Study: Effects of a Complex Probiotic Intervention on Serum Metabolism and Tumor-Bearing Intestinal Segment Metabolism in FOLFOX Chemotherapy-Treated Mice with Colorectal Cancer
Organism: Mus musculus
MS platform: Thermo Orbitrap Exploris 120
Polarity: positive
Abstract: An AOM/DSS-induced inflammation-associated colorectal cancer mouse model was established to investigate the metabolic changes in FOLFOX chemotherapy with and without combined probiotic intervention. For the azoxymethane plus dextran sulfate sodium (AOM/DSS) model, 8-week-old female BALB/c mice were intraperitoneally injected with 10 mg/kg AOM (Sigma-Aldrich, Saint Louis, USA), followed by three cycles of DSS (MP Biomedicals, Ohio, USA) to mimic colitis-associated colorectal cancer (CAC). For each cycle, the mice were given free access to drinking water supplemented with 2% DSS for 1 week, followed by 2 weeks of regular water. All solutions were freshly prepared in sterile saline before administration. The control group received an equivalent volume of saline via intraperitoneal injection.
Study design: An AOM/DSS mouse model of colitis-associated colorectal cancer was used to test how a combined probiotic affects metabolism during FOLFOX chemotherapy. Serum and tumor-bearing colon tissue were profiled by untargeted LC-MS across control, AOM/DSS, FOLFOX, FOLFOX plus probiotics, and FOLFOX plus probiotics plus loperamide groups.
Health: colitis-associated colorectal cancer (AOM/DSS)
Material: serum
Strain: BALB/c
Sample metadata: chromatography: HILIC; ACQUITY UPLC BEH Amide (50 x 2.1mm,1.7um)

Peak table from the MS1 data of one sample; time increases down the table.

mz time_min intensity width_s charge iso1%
145.076 0.92 1.3e6 5 - -
457.023 0.92 9.2e5 5 1 13
441.049 0.92 6.4e5 5 1 15
220.108 0.92 4.0e5 41 - -
258.984 0.92 3.3e5 7 - -
274.958 0.92 3.3e5 6 - -
472.997 0.92 2.6e5 5 - -
103.039 0.92 2.0e5 28 - -
650.440 0.92 1.5e5 16 - -
494.979 0.92 1.0e5 5 - -
596.416 0.92 9.1e4 15 - -
856.582 0.92 7.8e4 9 - -
549.260 0.92 7.0e4 9 - -
88.503 0.92 6.8e4 5 - -
222.058 0.93 8.7e5 7 1 13
137.046 0.93 6.7e5 6 - -
130.159 0.93 5.6e5 5 - -
243.010 0.93 1.6e5 6 - -
851.639 0.93 1.3e5 27 1 48
204.048 0.93 1.2e5 9 - -
215.064 0.93 1.1e5 15 - -
772.529 0.93 1.1e5 7 - -
547.244 0.93 9.1e4 12 - -
355.246 0.93 8.5e4 3 - -
430.377 0.93 7.8e4 14 - -
830.682 0.93 7.8e4 7 - -
318.300 0.93 7.8e4 4 - -
139.988 0.93 6.9e4 13 - -
525.375 0.93 6.5e4 5 - -
885.549 0.93 6.4e4 9 - -
358.130 0.93 6.3e4 3 - -
350.113 0.93 6.1e4 4 - -
120.066 0.94 1.0e6 29 - -
90.055 0.94 3.3e5 31 - -
289.064 0.94 2.3e5 13 - -
347.150 0.94 1.6e5 6 - -
636.315 0.94 1.1e5 20 - -
479.005 0.94 1.0e5 6 - -
300.202 0.94 6.5e4 12 - -
231.038 0.94 6.2e4 5 - -
150.112 0.95 1.1e6 4 - -
184.003 0.95 1.5e5 19 - -
292.158 0.95 1.4e5 14 - -
283.175 0.95 7.8e4 19 - -
125.107 0.95 6.3e4 17 - -
176.081 0.95 6.2e4 11 - -
321.060 0.96 6.0e5 7 1 13
176.074 0.96 9.0e4 4 - -
179.074 0.96 7.9e4 11 - -
846.539 0.96 7.7e4 9 - -
180.102 0.96 7.7e4 6 - -
453.343 0.96 7.5e4 9 - -
283.104 0.98 4.7e5 6 - -
305.085 0.98 3.6e5 7 - -
144.066 0.98 8.9e4 12 - -
192.077 0.98 7.2e4 13 - -
362.196 0.98 6.5e4 11 - -
70.029 0.98 5.6e4 9 - -
151.061 0.99 7.4e5 6 - -
186.076 0.99 4.1e5 5 - -
226.068 0.99 1.2e5 4 - -
234.087 0.99 6.5e4 7 - -
140.002 1.00 6.8e5 24 - -
114.091 1.00 6.1e5 8 - -
138.055 1.00 4.0e5 5 - -
181.028 1.00 3.6e5 24 - -
158.012 1.00 2.6e5 22 - -
327.201 1.00 5.8e4 8 - -
170.096 1.01 6.8e4 17 - -
118.069 1.01 6.3e4 11 - -
128.107 1.01 6.2e4 11 - -
212.164 1.01 5.6e4 5 - -
629.503 1.01 5.5e4 6 - -
517.204 1.02 1.8e5 4 - -
757.591 1.02 1.4e5 13 - -
386.200 1.02 1.2e5 10 - -
142.035 1.02 9.7e4 16 - -
159.063 1.02 9.5e4 7 - -
527.435 1.02 6.6e4 9 - -
106.040 1.02 6.6e4 9 - -
216.077 1.02 6.0e4 5 - -
882.504 1.02 5.8e4 6 - -
824.614 1.02 5.8e4 5 - -
290.269 1.02 4.8e4 5 - -
273.064 1.03 4.4e5 7 - -
469.208 1.03 2.0e5 4 - -
418.164 1.03 1.8e5 4 - -
217.097 1.03 1.7e5 5 - -
174.055 1.03 1.5e5 28 - -
249.087 1.03 1.3e5 7 - -
98.975 1.03 1.3e5 23 - -
251.103 1.03 1.2e5 9 - -
236.105 1.03 1.1e5 5 - -
204.065 1.03 9.2e4 5 - -
120.081 1.03 7.6e4 9 - -
183.061 1.03 6.9e4 7 - -
794.605 1.03 6.7e4 10 - -
124.024 1.03 6.7e4 5 - -
116.107 1.03 5.3e4 6 - -
222.020 1.04 8.1e5 7 - -
206.046 1.04 6.4e5 5 - -
233.092 1.04 5.6e5 12 - -
257.090 1.04 4.3e5 8 - -
512.467 1.04 3.4e5 12 1 28
206.081 1.04 3.0e5 6 - -
199.999 1.04 2.9e5 14 - -
234.101 1.04 2.4e5 6 - -
375.130 1.04 2.0e5 9 - -
776.558 1.04 1.8e5 11 - -
98.071 1.04 1.5e5 47 - -
750.540 1.04 9.8e4 14 - -
123.941 1.04 9.5e4 9 - -
176.983 1.04 8.6e4 11 - -
248.103 1.04 7.9e4 8 - -
401.149 1.04 7.9e4 3 - -
256.263 1.04 5.3e4 5 - -
158.972 1.05 1.7e5 13 - -
97.040 1.05 1.6e5 28 - -
224.017 1.05 7.5e4 3 - -
270.013 1.05 7.4e4 3 - -
483.407 1.05 5.6e4 5 - -
199.001 1.06 5.0e5 28 - -
104.107 1.06 2.6e5 9 - -
165.051 1.06 2.2e5 26 - -
139.915 1.06 2.0e5 9 - -
107.967 1.06 1.7e5 7 - -
293.029 1.06 1.5e5 5 - -
277.068 1.06 1.1e5 5 - -
131.081 1.06 8.1e4 11 - -
104.992 1.06 7.2e4 7 - -
146.081 1.06 6.5e4 7 - -
126.066 1.06 6.2e4 7 - -
613.183 1.06 5.1e4 4 - -
160.060 1.08 4.6e5 29 - -
252.002 1.08 2.0e5 5 - -
200.997 1.08 1.8e5 29 - -
204.077 1.08 1.7e5 27 - -
174.185 1.08 1.2e5 5 - -
157.975 1.08 9.6e4 15 - -
170.034 1.08 7.3e4 3 - -
585.476 1.08 7.1e4 10 - -
227.162 1.08 5.5e4 7 - -
249.028 1.09 4.6e5 5 - -
227.075 1.09 1.2e5 4 - -
253.141 1.09 1.1e5 5 - -
89.071 1.09 1.1e5 23 - -
375.036 1.10 2.3e5 4 - -
233.050 1.10 1.1e5 4 - -
243.049 1.10 8.9e4 3 - -
354.337 1.10 6.0e4 7 - -
136.062 1.11 1.2e6 7 - -
409.199 1.11 3.4e5 5 1 32
829.619 1.11 1.6e5 7 - -
510.452 1.11 1.5e5 13 - -
484.436 1.11 1.2e5 10 - -
187.082 1.11 1.1e5 4 - -
261.152 1.11 9.0e4 4 - -
190.097 1.11 8.2e4 19 - -
845.593 1.11 7.8e4 9 - -
231.038 1.11 7.4e4 5 - -
111.055 1.12 1.8e6 37 - -
324.059 1.12 9.2e5 3 - -
308.085 1.12 4.4e5 3 - -
416.301 1.12 4.3e5 4 1 23
554.324 1.12 3.7e5 9 1 32
127.098 1.12 3.5e5 19 - -
243.097 1.12 3.4e5 6 - -
340.991 1.12 3.1e5 3 - -
510.356 1.12 2.7e5 7 - -
128.082 1.12 2.7e5 34 - -
162.066 1.12 2.6e5 19 - -
87.055 1.12 2.4e5 33 - -
325.017 1.12 2.3e5 3 - -
188.082 1.12 2.3e5 33 - -
530.324 1.12 2.2e5 8 1 34
204.086 1.12 1.7e5 7 - -
337.142 1.12 1.7e5 32 - -
331.205 1.12 1.6e5 9 - -
397.161 1.12 1.5e5 6 - -
213.077 1.12 1.5e5 24 - -
113.046 1.12 1.5e5 27 - -
89.035 1.12 1.4e5 10 - -
782.606 1.12 1.2e5 6 - -
339.134 1.12 1.2e5 13 - -
452.286 1.12 1.2e5 4 - -
213.148 1.12 1.0e5 5 - -
304.108 1.12 1.0e5 27 - -
837.677 1.12 1.0e5 11 - -
98.919 1.12 1.0e5 3 - -
300.034 1.12 9.2e4 3 - -
266.010 1.12 9.1e4 3 - -
239.139 1.12 8.6e4 3 - -
179.118 1.12 8.6e4 19 - -
407.228 1.12 8.3e4 3 - -
276.196 1.12 8.2e4 11 - -
391.284 1.12 7.1e4 13 - -
259.054 1.12 6.8e4 3 - -
195.149 1.12 6.4e4 11 - -
286.103 1.13 2.5e6 5 1 12
129.066 1.13 1.9e6 22 1 5
267.059 1.13 6.6e5 3 - -
112.896 1.13 4.3e5 7 - -
96.922 1.13 3.7e5 5 - -
283.033 1.13 1.6e5 3 - -
282.279 1.13 9.9e4 14 - -
842.718 1.13 7.7e4 5 - -
743.573 1.13 7.7e4 10 - -
687.202 1.13 7.5e4 16 - -
496.339 1.13 7.3e4 4 - -
159.076 1.14 1.5e6 32 1 7
363.216 1.14 1.1e6 7 1 25
335.222 1.14 4.8e5 9 1 22
112.050 1.14 4.3e5 5 - -
79.230 1.14 3.7e5 2 - -
317.211 1.14 2.5e5 8 - -
132.065 1.14 1.7e5 41 - -
114.893 1.14 1.5e5 7 - -
165.066 1.14 1.4e5 8 - -
454.293 1.14 1.4e5 6 - -
498.324 1.14 1.1e5 7 - -
210.133 1.14 1.0e5 3 - -
75.026 1.14 1.0e5 3 - -
351.134 1.14 9.1e4 3 - -
257.113 1.15 1.1e6 5 1 11
79.008 1.15 5.7e5 3 - -
203.081 1.15 5.2e5 51 - -
150.076 1.15 2.7e5 9 - -
290.002 1.15 2.5e5 16 - -
291.999 1.15 1.9e5 19 - -
80.948 1.15 1.7e5 6 - -
288.005 1.15 1.5e5 21 - -
305.976 1.15 1.5e5 3 - -
169.061 1.15 1.4e5 24 - -
343.263 1.15 1.1e5 9 - -
740.085 1.15 1.1e5 3 - -
747.090 1.15 1.1e5 4 - -
307.973 1.15 1.0e5 3 - -
508.340 1.15 9.8e4 5 - -
115.957 1.15 9.2e4 3 - -
303.979 1.15 9.1e4 3 - -
245.077 1.17 2.1e6 4 1 11
733.996 1.17 1.4e6 15 - -
735.993 1.17 1.1e6 15 - -
79.452 1.17 7.7e5 3 - -
737.990 1.17 6.3e5 15 - -
720.018 1.17 4.2e5 21 - -
716.024 1.17 3.9e5 23 - -
739.987 1.17 3.0e5 12 - -
737.104 1.17 2.7e5 13 - -
356.982 1.17 2.6e5 13 - -
722.016 1.17 2.4e5 22 - -
262.103 1.17 2.2e5 3 - -
156.984 1.17 1.5e5 15 - -
315.106 1.17 1.4e5 3 - -
672.525 1.17 1.3e5 30 - -
207.071 1.17 1.2e5 6 - -
841.716 1.17 1.2e5 9 - -
205.075 1.17 1.1e5 6 - -
512.415 1.17 1.1e5 21 - -
741.098 1.18 6.0e5 13 - -
718.021 1.18 5.5e5 21 - -
745.093 1.18 2.4e5 13 - -
91.966 1.18 1.8e5 7 - -
628.499 1.18 1.7e5 43 - -
346.999 1.18 1.6e5 19 - -
731.999 1.19 1.1e6 15 - -
730.002 1.19 5.9e5 15 - -
739.101 1.19 4.9e5 13 - -
743.095 1.19 4.5e5 13 - -
345.002 1.19 3.2e5 22 - -
366.081 1.19 2.3e5 9 - -
181.999 1.19 1.8e5 17 - -
882.544 1.19 1.8e5 14 - -
728.005 1.19 1.6e5 13 - -
724.012 1.19 1.0e5 23 - -
74.099 1.19 9.4e4 15 - -
133.079 1.19 8.1e4 25 - -
358.979 1.20 5.1e5 12 - -
343.005 1.20 4.1e5 22 - -
658.510 1.20 2.0e5 39 - -
563.523 1.20 1.9e5 11 - -
722.533 1.20 1.9e5 7 1 74
97.028 1.20 1.8e5 7 - -
883.540 1.20 1.8e5 11 1 72
711.004 1.20 1.7e5 19 - -
714.997 1.20 1.7e5 13 - -
197.973 1.20 1.7e5 13 - -
199.970 1.20 1.6e5 13 - -
141.067 1.20 1.5e5 21 - -
566.075 1.20 1.1e5 5 - -
344.041 1.21 1.3e6 17 - -
289.041 1.21 1.2e6 20 - -
360.976 1.21 3.8e5 12 - -
291.038 1.21 2.3e5 17 - -
711.569 1.21 2.2e5 13 - -
368.078 1.21 1.9e5 12 - -
362.974 1.21 1.8e5 13 - -
548.066 1.21 1.7e5 12 - -
183.996 1.21 1.7e5 19 - -
741.985 1.21 1.5e5 9 - -
456.404 1.21 1.4e5 13 - -
725.529 1.21 1.3e5 14 - -
313.078 1.21 1.2e5 9 - -
615.487 1.21 9.8e4 23 - -
874.073 1.22 2.3e6 15 1 79
391.053 1.22 2.2e6 22 - -
497.059 1.22 2.0e6 19 - -
247.092 1.22 1.9e6 5 1 11
115.050 1.22 1.7e6 5 - -
395.047 1.22 1.1e6 21 - -
450.047 1.22 1.1e6 21 - -
662.060 1.22 9.0e5 17 - -
79.674 1.22 8.7e5 5 - -
503.050 1.22 8.6e5 20 - -
232.043 1.22 7.6e5 17 - -
980.080 1.22 7.5e5 18 - -
1112.588 1.22 6.1e5 17 1 106
978.083 1.22 5.6e5 15 - -
230.046 1.22 5.4e5 17 - -
983.074 1.22 5.3e5 15 1 62
608.058 1.22 4.2e5 17 - -
420.550 1.22 3.7e5 15 - -
397.044 1.22 3.6e5 19 - -
505.047 1.22 3.4e5 21 - -
977.086 1.22 3.3e5 10 - -
229.082 1.22 3.1e5 5 - -
552.559 1.22 2.7e5 8 - -
365.550 1.22 2.6e5 13 - -
211.071 1.22 2.5e5 5 - -
472.555 1.22 2.5e5 13 - -
820.405 1.22 2.2e5 8 - -
714.981 1.22 2.1e5 17 - -
997.745 1.22 2.0e5 5 - -
562.524 1.22 1.9e5 7 - -
471.556 1.22 1.8e5 15 - -
1029.090 1.22 1.8e5 13 - -
392.051 1.22 1.7e5 17 - -
473.553 1.22 1.7e5 19 - -
561.526 1.22 1.6e5 8 - -
1113.088 1.22 1.6e5 22 1 111
416.556 1.22 1.5e5 14 - -
813.082 1.22 1.5e5 11 - -
178.040 1.22 1.4e5 14 - -
555.554 1.22 1.3e5 9 - -
929.071 1.22 1.2e5 19 - -
124.040 1.22 9.5e4 9 - -
552.060 1.23 2.7e6 16 - -
553.058 1.23 2.5e6 15 - -
721.055 1.23 2.4e6 18 1 6
499.056 1.23 2.4e6 22 - -
181.037 1.23 2.3e6 17 - -
554.057 1.23 2.3e6 14 - -
393.050 1.23 2.0e6 22 - -
79.230 1.23 2.0e6 19 - -
872.076 1.23 1.9e6 19 - -
501.053 1.23 1.8e6 20 - -
79.008 1.23 1.7e6 17 - -
551.061 1.23 1.7e6 17 - -
79.452 1.23 1.6e6 17 - -
555.055 1.23 1.4e6 11 - -
605.062 1.23 1.3e6 18 1 58
550.062 1.23 1.1e6 15 - -
115.063 1.23 1.1e6 7 - -
870.079 1.23 9.3e5 15 - -
556.054 1.23 9.2e5 17 1 31
389.056 1.23 8.8e5 22 - -
78.786 1.23 8.5e5 18 - -
1197.087 1.23 8.2e5 21 - -
339.047 1.23 7.7e5 12 - -
445.054 1.23 6.8e5 12 - -
495.062 1.23 6.7e5 20 - -
447.051 1.23 5.9e5 17 - -
418.553 1.23 5.0e5 12 - -
419.552 1.23 4.9e5 15 - -
610.184 1.23 4.8e5 70 - -
604.064 1.23 4.6e5 11 - -
1032.084 1.23 3.7e5 9 - -
79.896 1.23 3.5e5 19 - -
1031.086 1.23 3.5e5 18 - -
449.048 1.23 2.6e5 5 - -
551.561 1.23 2.5e5 7 - -
871.576 1.23 2.4e5 10 - -
715.146 1.23 2.3e5 17 - -
443.057 1.23 2.2e5 17 - -
311.548 1.23 2.1e5 11 - -
1069.748 1.23 2.0e5 11 - -
194.070 1.23 2.0e5 14 - -
105.090 1.23 2.0e5 9 - -
78.564 1.23 1.9e5 15 - -
196.067 1.23 1.9e5 16 - -
666.055 1.23 1.9e5 15 - -
925.078 1.23 1.8e5 13 - -
366.548 1.23 1.8e5 13 - -
364.551 1.23 1.8e5 13 - -
346.038 1.23 1.8e5 15 - -
868.082 1.23 1.8e5 16 - -
506.324 1.23 1.8e5 17 - -
880.064 1.23 1.7e5 18 - -
997.083 1.23 1.7e5 23 - -
564.522 1.23 1.7e5 10 - -
